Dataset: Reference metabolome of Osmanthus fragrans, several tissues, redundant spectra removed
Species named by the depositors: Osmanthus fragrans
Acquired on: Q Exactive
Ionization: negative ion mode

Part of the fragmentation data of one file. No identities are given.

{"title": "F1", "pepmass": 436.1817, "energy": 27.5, "ions": [[59.014, 11], [61.988, 999]]}

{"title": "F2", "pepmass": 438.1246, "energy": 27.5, "ions": [[61.988, 999], [78.959, 45], [96.960, 110], [96.970, 99]]}

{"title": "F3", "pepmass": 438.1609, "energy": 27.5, "ions": [[59.014, 33], [61.988, 168], [78.959, 36], [96.960, 151], [96.970, 35], [99.045, 999], [150.032, 73], [165.056, 60], [173.045, 92], [180.043, 34], [191.056, 74], [195.066, 142], [201.113, 162], [375.166, 391]]}

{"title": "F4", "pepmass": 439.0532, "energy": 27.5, "ions": [[79.957, 24], [96.960, 999], [133.029, 15], [161.024, 70], [179.035, 17], [341.086, 36]]}

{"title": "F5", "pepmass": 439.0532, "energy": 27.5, "ions": [[59.014, 12], [78.959, 21], [79.957, 22], [96.960, 999], [133.029, 16], [161.024, 100], [179.035, 20], [341.087, 51]]}

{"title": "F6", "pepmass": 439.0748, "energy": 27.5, "ions": [[78.959, 370], [79.957, 24], [96.960, 999], [96.970, 769], [341.109, 11]]}

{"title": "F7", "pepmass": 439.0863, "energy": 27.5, "ions": [[78.959, 457], [96.960, 339], [96.969, 999], [161.024, 27], [341.086, 11], [439.085, 26]]}

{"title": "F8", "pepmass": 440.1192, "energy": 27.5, "ions": [[59.014, 48], [61.988, 999], [69.370, 33]]}

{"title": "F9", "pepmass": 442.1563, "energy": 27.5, "ions": [[59.014, 38], [61.988, 999], [71.014, 30], [75.009, 13], [85.030, 23], [87.009, 16], [89.024, 22], [113.024, 26], [134.037, 41], [161.024, 19], [191.056, 17], [193.050, 27], [249.061, 13], [267.071, 79]]}

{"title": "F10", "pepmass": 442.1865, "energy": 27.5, "ions": [[59.014, 999], [137.061, 693], [145.053, 78], [146.061, 134], [148.041, 67], [149.061, 70], [174.129, 195], [180.103, 67], [202.123, 735], [234.149, 337], [246.112, 91], [260.129, 649], [278.139, 945], [442.186, 962]]}

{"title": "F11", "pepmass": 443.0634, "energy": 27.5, "ions": [[59.014, 64], [61.988, 77], [71.014, 17], [78.959, 198], [79.957, 37], [96.960, 999], [96.969, 308], [119.050, 19], [121.029, 12], [135.045, 16], [137.061, 94], [165.019, 21], [345.096, 67], [443.065, 19]]}

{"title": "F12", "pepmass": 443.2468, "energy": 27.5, "ions": [[159.084, 43], [161.064, 11], [217.071, 12], [277.075, 24], [345.136, 13], [357.138, 24], [359.153, 999], [360.154, 121], [425.199, 15], [427.215, 490], [428.217, 71], [443.247, 119]]}

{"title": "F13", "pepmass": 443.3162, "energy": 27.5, "ions": [[59.014, 21], [61.988, 11], [68.094, 8], [96.960, 10], [109.066, 11], [131.990, 9], [395.295, 62], [396.296, 11], [397.261, 15], [397.310, 181], [398.312, 32], [399.325, 18], [400.326, 8], [443.315, 999]]}

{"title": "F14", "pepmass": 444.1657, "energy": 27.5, "ions": [[59.014, 84], [145.053, 39], [176.071, 116], [202.051, 195], [203.058, 195], [204.030, 92], [204.066, 190], [208.098, 229], [220.061, 98], [234.077, 999], [235.080, 50], [340.118, 51], [372.145, 849], [373.148, 86]]}

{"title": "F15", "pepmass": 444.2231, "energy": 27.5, "ions": [[59.014, 103], [61.988, 999], [71.014, 10], [101.024, 10], [161.024, 10], [176.071, 40], [188.072, 12], [190.051, 13], [264.087, 22]]}

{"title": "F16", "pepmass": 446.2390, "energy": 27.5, "ions": [[59.014, 78], [61.988, 648], [78.959, 513], [96.960, 12], [96.970, 60], [102.056, 49], [122.025, 43], [146.061, 12], [150.980, 20], [152.996, 999], [171.006, 39], [178.087, 14], [222.077, 22]]}

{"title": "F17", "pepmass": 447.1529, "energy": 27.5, "ions": [[59.014, 105], [61.988, 56], [71.014, 14], [78.959, 60], [79.957, 29], [89.024, 16], [96.960, 999], [98.956, 16], [101.024, 16], [179.056, 10], [281.103, 10]]}

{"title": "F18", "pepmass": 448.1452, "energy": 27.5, "ions": [[59.014, 182], [61.988, 999], [69.035, 26], [122.025, 42], [124.040, 45], [137.061, 33], [149.061, 31], [167.071, 27], [179.071, 80], [204.102, 31], [224.092, 74], [238.072, 46], [266.103, 77], [268.083, 61]]}

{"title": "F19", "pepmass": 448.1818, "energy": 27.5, "ions": [[59.014, 35], [61.988, 999], [89.024, 11]]}

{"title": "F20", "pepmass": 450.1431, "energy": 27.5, "ions": [[61.988, 12], [79.957, 24], [96.960, 999], [130.087, 14]]}

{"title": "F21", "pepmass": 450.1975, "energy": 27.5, "ions": [[59.014, 44], [61.988, 999], [70.042, 14], [71.014, 14], [89.024, 15], [108.021, 20], [109.029, 37], [152.011, 33], [153.019, 39]]}

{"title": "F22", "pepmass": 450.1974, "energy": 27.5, "ions": [[59.014, 44], [61.988, 999], [71.014, 23], [85.029, 11], [89.024, 20], [101.024, 18], [109.029, 22], [113.024, 11], [123.045, 14], [135.045, 20], [153.019, 27], [153.055, 15], [328.053, 12], [330.059, 24]]}

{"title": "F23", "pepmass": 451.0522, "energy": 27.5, "ions": [[59.014, 10], [79.957, 20], [85.029, 17], [96.960, 999], [191.056, 331], [353.087, 63]]}

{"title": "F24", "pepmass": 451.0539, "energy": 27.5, "ions": [[59.014, 14], [79.957, 22], [96.960, 999], [135.045, 11], [173.045, 22], [179.035, 13], [191.055, 17], [353.086, 21]]}

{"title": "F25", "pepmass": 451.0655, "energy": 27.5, "ions": [[71.014, 12], [78.959, 15], [85.029, 50], [93.034, 28], [96.960, 481], [127.040, 19], [135.045, 45], [161.024, 17], [173.045, 27], [179.035, 38], [191.056, 999], [192.059, 31], [353.086, 205], [354.089, 19]]}

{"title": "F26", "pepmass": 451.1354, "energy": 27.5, "ions": [[59.014, 14], [61.988, 999], [287.223, 66]]}

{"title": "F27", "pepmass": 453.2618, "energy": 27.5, "ions": [[78.959, 231], [158.126, 117], [253.193, 160], [253.216, 703], [255.232, 313], [256.236, 999], [390.033, 115]]}

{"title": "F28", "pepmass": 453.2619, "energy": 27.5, "ions": [[59.014, 275], [61.988, 290], [78.959, 411], [92.862, 192], [253.216, 999], [256.236, 676]]}

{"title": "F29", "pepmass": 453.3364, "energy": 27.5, "ions": [[102.968, 12], [159.144, 10], [266.899, 14], [279.242, 11], [297.992, 11], [309.357, 10], [453.337, 999]]}

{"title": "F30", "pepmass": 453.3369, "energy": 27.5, "ions": [[407.331, 7], [453.337, 999]]}

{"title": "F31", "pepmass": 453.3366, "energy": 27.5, "ions": [[453.337, 999]]}

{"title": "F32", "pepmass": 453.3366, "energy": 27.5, "ions": [[57.034, 5], [453.336, 999]]}

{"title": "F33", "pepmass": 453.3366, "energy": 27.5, "ions": [[453.337, 999]]}

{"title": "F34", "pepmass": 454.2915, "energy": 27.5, "ions": [[61.988, 999]]}

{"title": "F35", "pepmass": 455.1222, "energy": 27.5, "ions": [[79.957, 27], [96.960, 999], [161.024, 11]]}

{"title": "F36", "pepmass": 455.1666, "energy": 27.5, "ions": [[59.014, 14], [61.988, 999]]}

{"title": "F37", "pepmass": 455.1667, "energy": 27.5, "ions": [[59.014, 43], [61.988, 999], [335.126, 11]]}

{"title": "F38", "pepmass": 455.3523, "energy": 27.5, "ions": [[71.075, 5], [455.352, 999]]}

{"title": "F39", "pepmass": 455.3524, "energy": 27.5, "ions": [[70.119, 12], [407.330, 8], [455.352, 999]]}

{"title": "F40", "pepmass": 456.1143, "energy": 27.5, "ions": [[59.014, 13], [61.988, 999]]}

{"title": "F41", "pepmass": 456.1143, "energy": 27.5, "ions": [[59.014, 11], [61.988, 999], [273.077, 14]]}

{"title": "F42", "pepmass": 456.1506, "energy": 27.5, "ions": [[59.014, 35], [61.988, 999]]}

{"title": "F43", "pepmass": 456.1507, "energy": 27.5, "ions": [[59.014, 21], [61.988, 999], [69.916, 28]]}

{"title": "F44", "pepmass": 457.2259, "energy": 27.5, "ions": [[99.926, 50], [100.933, 41], [115.921, 999], [116.921, 38], [116.929, 61], [132.923, 12], [172.954, 50], [409.205, 11], [457.225, 64]]}

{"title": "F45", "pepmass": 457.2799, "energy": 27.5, "ions": [[59.014, 59], [61.988, 11], [101.024, 11], [174.992, 18], [195.139, 77], [205.123, 13], [217.003, 53], [223.133, 46], [256.132, 16], [275.200, 36], [293.212, 999], [294.215, 60], [374.992, 30], [439.325, 13]]}

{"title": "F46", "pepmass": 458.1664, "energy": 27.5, "ions": [[59.014, 54], [61.988, 999], [69.941, 10], [71.014, 12]]}

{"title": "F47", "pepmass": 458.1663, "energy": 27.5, "ions": [[59.014, 59], [61.988, 999], [71.014, 11]]}

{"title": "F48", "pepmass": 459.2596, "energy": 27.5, "ions": [[59.014, 999], [60.017, 10]]}

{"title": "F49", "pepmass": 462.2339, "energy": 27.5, "ions": [[59.014, 51], [61.988, 999], [71.014, 14], [72.993, 12], [78.959, 20], [96.960, 43], [101.025, 11], [113.024, 11], [152.996, 30], [380.220, 16]]}

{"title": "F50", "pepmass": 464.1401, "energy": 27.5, "ions": [[61.988, 999], [69.544, 15]]}

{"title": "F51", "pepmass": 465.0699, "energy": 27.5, "ions": [[79.957, 29], [96.960, 999], [173.045, 20]]}

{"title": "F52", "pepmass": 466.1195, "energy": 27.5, "ions": [[61.988, 999], [69.385, 21]]}

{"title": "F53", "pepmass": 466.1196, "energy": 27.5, "ions": [[61.988, 999]]}

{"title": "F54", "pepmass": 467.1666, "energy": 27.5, "ions": [[59.014, 11], [61.988, 999], [78.959, 28], [96.970, 10], [161.025, 10]]}

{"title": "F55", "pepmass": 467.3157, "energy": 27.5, "ions": [[78.959, 15], [152.996, 14], [255.232, 9], [421.313, 5], [467.316, 999]]}

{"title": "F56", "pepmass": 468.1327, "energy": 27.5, "ions": [[59.014, 23], [79.957, 115], [80.965, 112], [96.960, 108], [106.981, 154], [124.007, 50], [124.040, 14], [152.035, 999], [153.039, 29], [244.028, 431], [245.032, 17], [288.018, 69], [288.055, 54], [468.132, 199]]}

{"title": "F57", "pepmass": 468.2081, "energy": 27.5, "ions": [[59.014, 16], [61.988, 999], [71.014, 10], [96.960, 65], [195.066, 10]]}

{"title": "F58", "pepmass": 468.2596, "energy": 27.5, "ions": [[61.988, 999]]}

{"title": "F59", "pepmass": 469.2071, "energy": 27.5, "ions": [[121.029, 999], [122.033, 27]]}

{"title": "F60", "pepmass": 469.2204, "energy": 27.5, "ions": [[59.014, 148], [61.988, 120], [71.014, 81], [74.929, 73], [85.030, 90], [119.050, 104], [121.029, 150], [135.045, 107], [161.024, 147], [163.040, 147], [263.916, 75], [469.221, 999]]}

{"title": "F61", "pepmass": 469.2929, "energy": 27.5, "ions": [[269.248, 999], [270.249, 64], [279.228, 63], [282.989, 60], [335.205, 73], [469.293, 182]]}

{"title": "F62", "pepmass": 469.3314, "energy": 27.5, "ions": [[405.316, 9], [425.343, 7], [469.332, 999]]}

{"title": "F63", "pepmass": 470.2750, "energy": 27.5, "ions": [[61.988, 999]]}

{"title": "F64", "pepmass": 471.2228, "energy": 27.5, "ions": [[59.014, 999], [61.988, 56], [71.014, 20], [117.035, 18], [119.050, 60], [145.029, 79], [163.040, 68], [207.139, 48], [307.081, 40]]}

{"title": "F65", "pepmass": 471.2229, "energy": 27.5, "ions": [[57.034, 13], [59.014, 999], [60.017, 10], [71.014, 23], [203.056, 20], [207.139, 67]]}

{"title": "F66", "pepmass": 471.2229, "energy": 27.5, "ions": [[57.034, 13], [59.014, 999], [60.017, 10], [71.014, 23], [203.056, 20], [207.139, 67]]}

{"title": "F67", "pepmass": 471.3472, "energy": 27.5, "ions": [[471.347, 999]]}

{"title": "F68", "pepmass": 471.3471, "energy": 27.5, "ions": [[423.325, 8], [425.306, 5], [427.321, 26], [471.348, 999]]}

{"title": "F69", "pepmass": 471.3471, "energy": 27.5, "ions": [[471.347, 999]]}

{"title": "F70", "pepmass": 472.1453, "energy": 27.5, "ions": [[61.988, 999]]}

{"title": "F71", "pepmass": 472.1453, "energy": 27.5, "ions": [[59.014, 21], [61.988, 999]]}

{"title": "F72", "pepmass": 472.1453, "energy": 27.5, "ions": [[61.988, 999]]}

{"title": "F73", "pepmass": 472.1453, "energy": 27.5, "ions": [[59.014, 65], [61.988, 999], [247.097, 28], [261.054, 13]]}

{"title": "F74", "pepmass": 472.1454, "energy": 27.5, "ions": [[59.014, 22], [61.988, 999], [161.025, 10]]}

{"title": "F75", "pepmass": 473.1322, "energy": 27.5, "ions": [[79.957, 25], [96.960, 999], [191.056, 19], [473.127, 11]]}

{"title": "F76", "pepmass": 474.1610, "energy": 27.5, "ions": [[59.014, 12], [61.988, 999], [69.534, 11]]}

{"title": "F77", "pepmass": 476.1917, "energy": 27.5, "ions": [[59.014, 538], [160.040, 52], [175.064, 68], [176.071, 66], [190.087, 140], [192.066, 87], [193.087, 95], [208.097, 51], [220.098, 135], [252.124, 86], [296.113, 999], [297.117, 53], [314.124, 207], [356.135, 595]]}

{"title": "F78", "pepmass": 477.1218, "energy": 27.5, "ions": [[87.009, 311], [120.996, 57], [123.045, 32], [175.040, 174], [189.056, 34], [190.063, 33], [280.075, 35], [310.084, 192], [325.108, 558], [326.112, 38], [355.118, 232], [389.106, 999], [390.109, 80], [477.122, 524]]}

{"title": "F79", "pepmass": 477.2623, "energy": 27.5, "ions": [[59.014, 33], [78.959, 999], [96.970, 40], [140.012, 43], [152.995, 148], [163.061, 31], [171.006, 133], [196.038, 79], [197.040, 27], [277.217, 934], [278.222, 61], [279.232, 312], [280.236, 810], [281.238, 24]]}

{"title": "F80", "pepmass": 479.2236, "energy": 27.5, "ions": [[87.009, 617], [111.045, 999], [164.146, 552], [260.737, 444], [277.004, 438], [359.151, 692]]}

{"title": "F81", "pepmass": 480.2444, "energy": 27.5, "ions": [[59.014, 22], [61.988, 999], [69.035, 12], [75.009, 12], [78.959, 13], [121.030, 12], [137.061, 22], [145.030, 13], [152.035, 55], [152.996, 15], [222.077, 13], [240.052, 13], [310.093, 26], [342.118, 19]]}

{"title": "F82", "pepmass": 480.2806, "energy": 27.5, "ions": [[61.988, 999], [69.291, 25]]}

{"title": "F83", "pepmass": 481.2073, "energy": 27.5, "ions": [[59.014, 47], [61.988, 42], [67.019, 44], [71.014, 39], [93.034, 241], [101.024, 41], [111.045, 43], [121.029, 341], [137.024, 43], [155.035, 41], [161.024, 45], [173.045, 999], [179.035, 57], [481.207, 72]]}

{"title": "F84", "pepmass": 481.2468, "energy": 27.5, "ions": [[61.988, 24], [71.014, 54], [78.986, 41], [79.957, 59], [80.965, 527], [94.981, 118], [122.976, 27], [125.024, 24], [134.976, 35], [148.992, 51], [152.986, 54], [164.986, 111], [225.007, 103], [481.247, 999]]}

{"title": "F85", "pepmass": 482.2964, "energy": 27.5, "ions": [[61.988, 999], [152.996, 15], [255.232, 104]]}

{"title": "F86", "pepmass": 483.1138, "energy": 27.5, "ions": [[59.014, 16], [60.993, 166], [61.988, 146], [88.988, 999], [93.034, 26], [135.045, 15], [137.025, 33], [151.003, 10], [284.032, 13], [285.040, 147], [286.043, 10], [327.050, 16], [447.091, 87]]}

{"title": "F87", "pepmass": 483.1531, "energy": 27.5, "ions": [[78.959, 27], [79.957, 27], [96.960, 999]]}

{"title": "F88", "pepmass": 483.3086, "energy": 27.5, "ions": [[78.959, 111], [85.079, 46], [130.068, 53], [132.844, 59], [152.995, 130], [255.233, 999], [256.236, 112], [283.263, 380]]}

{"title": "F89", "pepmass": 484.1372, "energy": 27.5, "ions": [[59.014, 10], [62.964, 17], [78.959, 999], [95.962, 11], [96.969, 714], [137.061, 12], [140.012, 94], [260.032, 230], [304.023, 33], [304.059, 110], [484.137, 244]]}

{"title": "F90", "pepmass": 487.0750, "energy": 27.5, "ions": [[59.014, 48], [69.035, 23], [71.014, 22], [79.957, 25], [89.024, 18], [96.960, 999], [101.024, 19], [113.024, 15], [119.050, 90], [135.045, 28], [161.025, 21], [163.040, 60], [179.035, 31], [389.108, 34]]}

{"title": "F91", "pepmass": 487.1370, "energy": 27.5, "ions": [[59.014, 714], [71.014, 500], [73.029, 357], [85.030, 500], [111.009, 357], [127.040, 428], [135.045, 785], [179.035, 999], [181.051, 357], [291.086, 500], [355.152, 357], [409.310, 500]]}
